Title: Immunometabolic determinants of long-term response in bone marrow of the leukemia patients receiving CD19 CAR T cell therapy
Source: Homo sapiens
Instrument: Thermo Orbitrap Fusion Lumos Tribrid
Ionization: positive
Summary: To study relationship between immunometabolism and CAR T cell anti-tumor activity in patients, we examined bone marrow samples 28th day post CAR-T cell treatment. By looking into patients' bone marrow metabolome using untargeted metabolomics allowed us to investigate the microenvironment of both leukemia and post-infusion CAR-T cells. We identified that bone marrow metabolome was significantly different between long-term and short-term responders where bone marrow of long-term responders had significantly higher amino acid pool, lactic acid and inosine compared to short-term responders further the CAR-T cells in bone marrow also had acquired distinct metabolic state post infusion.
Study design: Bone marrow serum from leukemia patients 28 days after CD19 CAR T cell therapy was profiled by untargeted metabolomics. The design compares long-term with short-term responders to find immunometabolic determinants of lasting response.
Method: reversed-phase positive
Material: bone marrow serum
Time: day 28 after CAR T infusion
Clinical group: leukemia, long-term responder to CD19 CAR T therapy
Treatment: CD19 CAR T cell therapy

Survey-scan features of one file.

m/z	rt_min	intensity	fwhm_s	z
765.9276	10.75	8.3e5	16	-
697.4800	10.75	8.0e5	14	-
778.0341	10.75	7.7e5	6	-
352.3209	10.76	2.0e6	3	-
757.3226	10.76	1.2e6	8	-
729.3357	10.76	1.2e6	3	-
509.3821	10.76	1.2e6	3	-
433.3308	10.76	1.1e6	6	-
728.5031	10.76	8.6e5	9	-
682.8064	10.76	7.5e5	5	-
518.3324	10.76	7.2e5	7	-
702.5354	10.77	1.2e6	5	-
672.4684	10.77	1.1e6	6	-
803.9533	10.77	1.1e6	8	-
786.3412	10.77	9.8e5	12	-
757.1223	10.77	9.6e5	8	-
815.7605	10.77	9.5e5	10	-
706.9883	10.77	9.1e5	5	-
701.4865	10.77	9.0e5	10	-
786.5402	10.77	8.7e5	14	-
740.7677	10.77	8.1e5	11	-
697.3135	10.77	8.0e5	5	-
534.3274	10.77	7.8e5	2	-
795.3463	10.77	7.3e5	10	-
614.4837	10.78	2.9e6	5	1
206.6046	10.78	2.8e6	3	-
206.1056	10.78	2.7e6	2	-
263.2370	10.78	2.4e6	3	-
190.9988	10.78	1.6e6	3	-
736.5078	10.78	1.2e6	19	-
674.4637	10.78	1.2e6	3	-
753.5182	10.78	1.1e6	6	-
675.4688	10.78	1.1e6	9	-
711.4880	10.78	9.2e5	8	-
411.2026	10.78	8.8e5	3	-
512.4314	10.78	8.5e5	5	-
570.4573	10.79	4.7e6	4	1
123.0804	10.79	4.7e6	9	-
800.5790	10.79	3.3e6	80	1
658.5100	10.79	2.4e6	5	1
